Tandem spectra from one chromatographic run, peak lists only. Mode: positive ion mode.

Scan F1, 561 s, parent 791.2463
177.0550;100,
133.0662;87,
151.0740;82,
339.1044;51,
178.0581;12,
327.1190;12,
633.2136;11,
309.1084;11,
123.0835;11,
340.0996;7,
501.1748;7,
783.9751;6,
341.1066;5,
471.1212;5,
134.0752;5,
426.2030;5

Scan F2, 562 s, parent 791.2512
133.0648;100,
177.0559;98,
151.0754;62,
339.1007;45,
178.0593;14,
152.0757;13,
327.1276;9,
489.1625;8,
295.1242;7,
134.0692;7,
340.0964;7,
633.2162;6,
321.1008;6,
501.1675;6,
309.0960;5,
471.1604;5,
123.0817;5,
291.0878;5,
195.0683;4,
299.1327;4,
389.1960;4,
453.1556;4,
501.2209;4,
512.2258;3,
502.1655;3

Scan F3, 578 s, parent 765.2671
177.0550;100,
167.0342;73,
291.0857;70,
309.0918;49,
191.1420;35,
97.0289;25,
209.1551;14,
292.0927;12,
133.1007;10,
178.0571;8,
137.0978;8,
310.1027;8,
557.1426;7,
421.1939;7,
439.2015;7,
287.1570;6,
273.1032;6,
293.0995;6,
123.0832;6,
245.0791;5,
558.1612;5,
539.2578;5,
457.1978;5,
168.0407;4,
231.0600;4

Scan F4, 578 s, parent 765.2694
291.0859;100,
167.0345;91,
177.0574;60,
309.0986;40,
191.1377;29,
97.0276;27,
209.1530;17,
178.0567;14,
292.0920;12,
273.1110;8,
310.0985;8,
133.0976;8,
273.0767;7,
192.1518;7,
425.1153;7,
93.0555;6,
245.0832;6,
263.0893;6,
650.2745;6,
500.2110;5,
310.1654;5,
599.0740;5,
338.1685;5,
152.0808;5,
291.2138;5,
439.2005;5

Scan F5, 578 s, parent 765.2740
291.0863;100,
177.0562;86,
167.0361;73,
309.0934;38,
191.1417;37,
178.0556;18,
209.1505;17,
292.0913;17,
168.0414;9,
231.0428;9,
439.2393;9,
97.0341;9,
287.1588;9,
192.1618;8,
557.1337;8,
133.1048;8,
273.0762;8,
245.0792;6,
558.1071;6,
149.0177;5

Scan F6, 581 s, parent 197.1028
137.0974;100,
95.0495;94,
109.1014;55,
119.0888;28,
67.0549;28,
107.0848;26,
81.0702;21,
91.0538;17,
93.0707;13,
138.1005;11,
95.0844;10,
77.0373;9,
79.0571;7,
96.0538;4,
108.0872;4,
117.0765;4,
65.0415;4,
110.0992;4,
60.9990;4,
111.0434;4

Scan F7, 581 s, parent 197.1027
137.0960;100,
95.0493;75,
109.1015;44,
67.0543;26,
81.0700;20,
91.0540;18,
119.0859;13,
107.0846;13,
138.0988;11,
95.0832;10,
79.0553;6,
93.0735;6,
96.0540;4,
109.0687;4,
110.1058;4,
65.0431;3,
165.0914;2,
108.0889;2,
117.0721;2,
82.0704;2,
179.1119;2,
132.0659;2,
105.0700;2

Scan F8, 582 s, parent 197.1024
137.0963;100,
95.0492;80,
109.1018;43,
67.0548;29,
107.0860;15,
81.0702;14,
119.0856;13,
91.0545;11,
95.0848;10,
93.0705;10,
138.1022;8,
109.0635;7,
79.0550;5,
96.0532;4,
110.1047;4,
65.0373;4,
165.0911;3,
77.0373;3,
105.0709;3,
68.0595;3,
151.1131;2,
135.0844;2,
117.0709;2,
69.0691;2,
147.0762;2,
106.0726;1,
66.0407;1,
94.9487;1,
111.0413;1,
122.0730;1,
80.0570;1,
165.1624;1,
179.1009;1,
107.0503;1

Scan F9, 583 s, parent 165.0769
95.0489;100,
67.0547;76,
91.0532;65,
79.0549;34,
81.0695;32,
93.0697;24,
77.0403;22,
109.1014;21,
137.0983;20,
107.0865;17,
119.0873;15,
65.0395;12,
95.0867;11,
103.0497;11,
69.0694;9,
109.0643;9,
149.0554;8,
105.0685;7,
117.0687;7,
94.0783;6,
68.0593;6,
82.0774;5,
107.0489;5,
80.0589;5

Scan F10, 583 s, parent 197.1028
137.0964;100,
95.0499;77,
109.1012;60,
67.0538;36,
91.0548;16,
81.0690;16,
107.0860;15,
95.0855;12,
119.0865;11,
138.1000;9,
93.0706;8,
79.0540;6,
96.0543;4,
109.0646;4,
105.0725;3,
110.1038;3,
165.0902;3,
65.0396;2,
68.0570;2,
77.0379;2,
121.1008;2,
117.0710;2,
108.0896;2,
135.0815;2,
94.0745;1,
118.0783;1,
103.0539;1,
151.1104;1,
92.0575;1

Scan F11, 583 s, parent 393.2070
165.0916;100,
137.0972;63,
197.1175;28,
166.0965;10,
138.1012;6,
198.1182;3,
95.0476;2,
376.2256;2,
109.0971;2

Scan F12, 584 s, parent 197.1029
137.0964;100,
95.0495;67,
109.1013;48,
67.0542;28,
81.0702;16,
107.0864;14,
91.0549;13,
95.0848;10,
119.0862;9,
138.1010;8,
93.0703;8,
96.0518;6,
79.0542;5,
109.0662;4,
110.1045;4,
77.0391;3,
165.0925;2,
105.0715;2,
65.0387;2,
94.0764;2,
121.1010;2,
117.0688;1,
68.0577;1,
81.0325;1,
151.1072;1,
69.0685;1,
135.0820;1,
108.0889;1,
111.0445;1,
103.0540;1

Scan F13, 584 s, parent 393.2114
165.0907;100,
137.0958;54,
197.1190;25,
166.0949;13,
198.1218;5,
138.1026;4,
109.0997;3,
139.1042;2,
95.0492;2,
321.9105;2,
167.0952;1,
371.2307;1,
329.3239;1

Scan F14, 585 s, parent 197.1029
137.0966;100,
95.0494;75,
109.1014;52,
67.0549;30,
81.0700;16,
107.0858;14,
91.0547;12,
93.0699;11,
95.0851;11,
119.0853;11,
138.0991;10,
79.0533;8,
109.0666;5,
110.1040;4,
96.0543;4,
165.0921;3,
105.0700;2,
117.0690;2,
65.0384;2,
77.0382;2,
108.0895;2,
81.0328;1,
68.0574;1,
103.0546;1,
121.1004;1,
135.0793;1,
122.0705;1,
151.1095;1,
96.0873;1,
121.0619;1,
94.0747;1,
120.0881;1,
92.0590;1

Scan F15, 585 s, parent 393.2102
165.0912;100,
137.0968;65,
197.1171;26,
166.0983;6,
138.1059;5,
198.1256;4,
109.1110;3,
167.1039;3,
197.1888;3,
95.0489;2,
119.0850;1,
121.1034;1,
139.1116;1

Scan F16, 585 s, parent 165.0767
67.0542;100,
95.0496;89,
91.0546;54,
81.0697;39,
107.0857;32,
109.1016;32,
79.0547;31,
93.0701;31,
137.0983;23,
95.0830;20,
65.0386;18,
77.0382;16,
105.0700;11,
119.0827;10,
69.0703;8,
109.0623;8,
117.0718;7,
94.0783;7,
96.0535;6,
120.0974;6,
138.0979;5,
81.0318;5,
68.0606;5,
66.0454;5,
80.0564;4,
104.0602;4

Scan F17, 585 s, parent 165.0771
67.0540;100,
95.0489;85,
91.0538;50,
81.0704;42,
109.1017;29,
79.0546;22,
137.0966;21,
77.0387;18,
107.0864;15,
119.0848;14,
93.0693;12,
95.0879;12,
69.0684;11,
65.0398;10,
109.0639;9,
92.0577;8,
104.0617;7,
105.0651;6,
96.0524;6,
103.0525;6,
80.0618;5,
138.1022;5,
121.0637;4,
117.0688;4,
69.0309;4

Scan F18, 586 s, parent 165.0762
95.0502;100,
67.0537;84,
91.0548;58,
81.0706;49,
109.1021;36,
137.0963;20,
79.0536;19,
95.0849;16,
77.0383;15,
107.0835;14,
93.0717;14,
65.0390;11,
105.0679;10,
92.0556;9,
69.0709;9,
119.0837;8,
96.0539;7,
66.0436;6,
94.0762;6,
103.0739;6,
110.1065;5,
107.0532;5,
117.0671;5

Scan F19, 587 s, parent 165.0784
95.0495;100,
67.0543;68,
91.0558;34,
81.0693;32,
137.0949;26,
107.0864;24,
109.1006;21,
79.0546;21,
95.0861;18,
65.0359;14,
77.0392;11,
119.0693;9,
81.0342;9,
105.0701;7,
96.0972;6,
103.0533;6,
93.0711;6,
104.0671;6,
138.1152;6,
86.9512;6,
108.0868;5

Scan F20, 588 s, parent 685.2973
337.1412;100,
175.0752;26,
338.1476;23,
151.0738;17,
645.3670;7,
123.1123;6,
306.1121;5,
339.1620;4,
307.1381;4

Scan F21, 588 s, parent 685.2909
337.1431;100,
338.1465;33,
175.0757;22,
151.0804;19,
176.0745;9,
339.1469;7,
169.1171;6,
199.1013;6,
199.0683;5,
540.3225;5,
338.2751;5

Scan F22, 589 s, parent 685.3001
337.1404;100,
175.0749;33,
338.1439;21,
151.0737;21,
339.1532;8,
306.1220;7,
237.1886;5,
137.1019;5,
277.2799;4,
305.1171;4,
176.0786;4,
85.0292;4

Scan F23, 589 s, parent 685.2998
337.1411;100,
338.1567;28,
151.0770;25,
175.0777;24,
305.1495;7,
305.1143;7,
306.1214;6,
339.1582;5,
339.2024;5,
161.0539;5,
152.0819;4,
176.0880;4

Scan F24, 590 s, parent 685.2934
337.1432;100,
151.0777;26,
175.0776;25,
338.1488;16,
176.0761;8,
183.1325;4,
307.1839;4,
249.0919;4,
339.1734;4,
333.1771;4,
674.4159;4

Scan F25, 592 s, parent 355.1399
151.0756;100,
175.0768;31,
187.0734;28,
265.1221;27,
161.0623;27,
177.0552;20,
152.0803;18,
306.1222;16,
262.1010;16,
294.1294;15,
291.1027;13,
136.0518;13,
133.0644;11,
310.1118;9,
306.1981;9,
293.1154;9,
277.1092;9,
234.0998;8,
199.0697;8,
162.0597;8,
263.1162;7,
174.1243;7,
218.0658;6,
247.1635;6,
307.1114;6,
261.1181;6,
91.0534;6,
276.1068;6,
137.0701;6,
155.1148;6,
79.0542;5,
231.0787;5,
147.0792;5,
160.0457;5,
189.0938;5,
325.1455;5

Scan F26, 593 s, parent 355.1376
151.0754;100,
265.1200;28,
175.0740;27,
161.0600;17,
325.1409;15,
187.0761;15,
136.0554;15,
152.0775;12,
294.1252;11,
293.1162;11,
199.0768;10,
262.0978;10,
177.0561;10,
307.1372;9,
306.1325;9,
133.0667;8,
291.1062;7,
162.0707;7,
274.0979;7,
147.0778;7,
310.1204;6,
266.1255;6,
275.1019;6,
326.1460;6,
250.0996;5,
105.0750;5,
247.1055;5,
261.0928;5,
159.0811;5,
234.1146;5,
263.0946;4,
337.1270;4,
145.0267;4,
200.0807;4,
290.0892;4,
129.0736;4

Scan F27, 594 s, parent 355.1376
151.0761;100,
265.1210;30,
175.0763;27,
161.0603;14,
187.0747;13,
306.1239;12,
293.1176;11,
136.0516;11,
152.0756;10,
177.0553;10,
294.1297;8,
199.0771;8,
325.1395;8,
133.0671;8,
277.1235;8,
262.1018;7,
105.0703;6,
266.1270;6,
291.1036;6,
307.1306;6,
163.0764;6,
310.1215;5,
188.0849;5,
305.1427;4,
160.0532;4,
145.0283;4,
200.0834;4,
176.0826;4,
162.0582;4,
279.1042;4,
263.1100;4,
276.1148;3,
115.0567;3,
275.1013;3,
137.0570;3,
233.1010;3

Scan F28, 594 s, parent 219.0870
174.0652;100,
129.0697;41,
141.0713;40,
158.0737;37,
201.0932;36,
131.0841;36,
189.0915;34,
157.0651;28,
159.0823;19,
186.0659;19,
145.0635;19,
146.0715;19,
169.0651;18,
144.0597;17,
175.0757;16,
173.0592;14,
115.0549;13,
159.0460;12,
128.0624;12,
130.0854;10,
117.0687;10,
91.0517;9,
131.0497;9,
116.0621;8,
146.1095;8,
188.0824;7,
142.0741;7,
137.0574;7,
170.0851;7,
161.0600;6,
191.0713;6,
92.0606;6,
156.0524;6,
132.0874;5,
155.0701;5

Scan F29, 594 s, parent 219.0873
174.0687;100,
129.0693;85,
131.0852;53,
141.0699;47,
158.0699;40,
189.0896;35,
157.0655;33,
201.0909;32,
131.0506;26,
115.0560;25,
128.0621;23,
175.0725;21,
186.0705;21,
188.0839;19,
159.0793;17,
160.0535;16,
169.0689;15,
173.0591;15,
91.0534;14,
145.0697;14,
130.0753;13,
116.0613;10,
137.0569;10,
146.0690;10,
202.0966;10,
144.0566;10,
117.0684;9,
103.0549;9,
170.0882;9,
163.0731;8,
171.0738;7,
170.0705;7,
159.0435;7,
191.1078;6,
176.0744;6,
142.0755;5

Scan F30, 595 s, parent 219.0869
174.0676;100,
129.0691;55,
141.0699;53,
158.0727;38,
131.0872;34,
189.0909;32,
186.0668;26,
201.0927;26,
157.0658;24,
175.0732;21,
115.0551;19,
169.0645;17,
128.0602;17,
91.0537;15,
173.0602;15,
159.0818;14,
131.0477;13,
188.0817;12,
116.0599;11,
130.0744;11,
170.0735;11,
146.0749;10,
187.0702;9,
144.0591;9,
145.0636;8,
148.0499;8,
142.0731;8,
159.0449;7,
117.0690;7,
132.0882;6,
103.0541;6,
160.0531;6,
160.0833;5,
155.0547;4,
137.0580;4,
190.0953;4

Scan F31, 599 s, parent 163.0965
107.0480;100,
108.0510;18,
79.0555;10,
77.0374;10,
67.0561;6,
95.0498;5,
147.1133;4,
80.0550;4

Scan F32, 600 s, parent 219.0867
174.0671;100,
129.0701;71,
189.0905;47,
131.0856;44,
141.0696;41,
158.0726;35,
157.0637;23,
186.0660;23,
201.0919;19,
175.0719;19,
159.0778;18,
91.0549;17,
115.0555;15,
128.0651;14,
145.0628;14,
131.0491;13,
130.0752;13,
146.0712;11,
170.0693;11,
103.0541;9,
169.0676;9,
144.0561;9,
160.0488;8,
173.0597;8,
188.0878;7,
187.0701;6,
137.0597;6,
142.0753;6,
143.0790;6,
190.0944;6,
116.0630;5,
132.0903;5,
117.0695;5,
143.0471;5,
202.0894;4,
161.0986;4

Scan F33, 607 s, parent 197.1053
91.0540;100,
119.0852;86,
95.0856;37,
93.0716;35,
67.0540;33,
81.0692;28,
137.0945;27,
117.0679;25,
79.0541;23,
77.0390;19,
95.0478;17,
147.0811;17,
104.0605;15,
109.1002;14,
92.0588;11,
109.0638;9,
103.0583;8,
120.0888;7,
65.0486;7,
94.0725;6,
105.0713;6,
107.0870;6,
96.0911;6,
111.0794;6,
109.0402;5,
165.0912;5,
132.0653;4

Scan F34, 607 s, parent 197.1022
119.0859;100,
91.0542;81,
93.0716;33,
81.0691;32,
95.0491;23,
79.0545;21,
95.0852;20,
67.0554;15,
107.0859;13,
137.0943;13,
77.0376;13,
117.0682;11,
147.0831;11,
104.0619;10,
109.0631;9,
109.1035;8,
120.0891;6,
105.0692;6,
103.0574;5,
65.0376;5,
132.0540;4,
92.0603;4,
94.0744;3,
125.0942;3,
85.0573;3,
115.0540;3,
165.0966;3,
85.0330;3,
66.0465;3,
121.1007;3,
129.0712;3,
96.0890;3,
68.0562;3,
135.1242;3

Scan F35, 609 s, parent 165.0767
91.0545;100,
119.0856;29,
79.0554;26,
93.0715;23,
117.0686;20,
77.0395;18,
67.0548;16,
81.0688;14,
95.0482;11,
103.0548;10,
120.0997;9,
121.1007;8,
95.0889;8,
115.0528;7,
107.0879;6,
142.0610;6,
104.0611;6,
65.0368;6,
147.1020;6,
128.0633;5

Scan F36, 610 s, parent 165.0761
91.0533;100,
119.0845;31,
93.0711;26,
67.0525;18,
79.0556;18,
77.0406;17,
104.0616;13,
95.0851;12,
117.0736;9,
105.0452;8,
65.0383;7,
81.0698;6,
95.0494;6,
105.0687;6,
107.0500;6,
115.0547;5

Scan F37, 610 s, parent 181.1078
93.0704;100,
107.0856;98,
135.1171;78,
95.0851;62,
121.1013;46,
79.0536;38,
91.0544;34,
81.0690;33,
105.0689;28,
119.0839;25,
121.0643;21,
163.1159;20,
145.1032;19,
77.0381;16,
69.0709;12,
67.0561;12,
107.0494;11,
94.0740;9,
83.0884;8,
83.0488;7,
130.0807;7,
69.0347;7,
139.0793;7,
123.0800;7,
82.0742;6,
133.1051;6,
122.1035;6,
65.0401;6,
97.0646;6,
120.0922;5,
95.0507;5,
111.0827;5,
92.0602;5,
108.0875;5,
147.0869;5,
79.0825;5

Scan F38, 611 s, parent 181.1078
107.0856;100,
93.0697;97,
135.1158;56,
121.1009;40,
91.0548;37,
79.0528;37,
81.0696;31,
163.1138;28,
95.0851;26,
121.0643;23,
105.0696;22,
119.0872;21,
145.1006;19,
77.0387;13,
67.0552;12,
139.0755;11,
97.0638;10,
94.0735;9,
83.0489;8,
108.0899;8,
130.0769;8,
69.0697;7,
123.0821;7,
136.1189;7,
117.0698;7,
109.1023;6,
111.0823;6,
119.0578;6,
135.1617;5,
69.0352;5,
107.0513;5,
125.0609;5,
122.0707;5,
96.0907;5,
65.0382;4,
120.0879;4

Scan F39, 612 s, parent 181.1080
107.0853;100,
93.0698;86,
135.1163;70,
121.1011;37,
145.1020;28,
79.0544;28,
91.0558;26,
163.1133;22,
95.0864;21,
105.0694;20,
81.0690;20,
119.0854;19,
77.0376;19,
139.0777;13,
97.0660;11,
121.0626;11,
67.0547;10,
107.0517;8,
111.0782;7,
108.0900;7,
125.0576;6,
69.0332;5,
69.0704;5,
120.0965;5,
130.0806;5,
136.1199;5,
146.1031;5,
65.0429;5,
111.0453;4,
83.0504;4,
92.0633;4,
109.0984;4,
105.0429;4,
117.0728;4,
119.0574;4,
80.0581;3

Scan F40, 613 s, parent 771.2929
337.1414;100,
338.1447;24,
151.0765;21,
175.0777;19,
338.1949;11,
610.0762;5,
379.1490;5,
152.0822;5,
199.1080;5,
199.0804;5,
309.2843;5,
324.1184;4,
339.1570;4

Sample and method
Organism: Eremophila arachnoides
Acquired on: micrOTOF-Q II
Sample: material: leaf extract; phylogenetic clade: h3; setting: eremean
Data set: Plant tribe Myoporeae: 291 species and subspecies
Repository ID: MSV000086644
